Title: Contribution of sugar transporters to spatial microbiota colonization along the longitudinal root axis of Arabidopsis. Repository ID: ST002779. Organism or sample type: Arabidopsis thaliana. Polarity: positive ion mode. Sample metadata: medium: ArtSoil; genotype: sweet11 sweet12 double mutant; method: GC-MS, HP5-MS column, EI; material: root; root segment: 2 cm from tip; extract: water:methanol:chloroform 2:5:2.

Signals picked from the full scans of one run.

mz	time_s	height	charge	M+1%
171.0	634	1.3e3	-	-
283.1	635	5.8e3	1	26
184.0	635	3.0e3	-	-
352.1	635	2.6e3	1	23
83.0	635	2.1e3	-	-
195.0	635	1.7e3	1	22
156.0	635	1.3e3	-	-
129.0	635	5.9e3	-	-
111.0	635	2.0e3	-	-
157.0	635	4.7e3	1	17
252.0	636	2.7e3	-	-
128.0	636	2.5e3	-	-
209.0	636	2.3e3	1	22
210.9	636	1.4e3	-	-
243.1	636	1.4e3	1	24
115.0	636	1.5e3	-	-
141.0	636	1.3e3	-	-
146.0	637	2.3e3	-	-
205.0	638	1.6e3	-	-
187.0	638	1.5e3	-	-
97.0	638	1.7e3	-	-
174.0	638	1.4e3	-	-
207.0	638	4.4e3	1	25
188.0	638	1.4e3	-	-
221.0	638	2.2e3	1	25
365.1	638	1.7e3	1	32
160.0	638	1.7e3	-	-
87.0	638	1.5e3	-	-
262.0	638	2.4e3	-	-
256.0	639	1.5e3	1	26
141.0	642	1.5e3	-	-
255.1	643	8.3e3	1	22
270.0	643	1.3e3	-	-
72.1	643	9.8e3	-	-
269.0	643	1.6e3	-	-
210.9	643	1.4e3	1	23
70.0	644	1.8e3	-	-
139.0	646	2.2e3	-	-
229.0	646	1.7e3	-	-
134.9	647	1.3e3	-	-
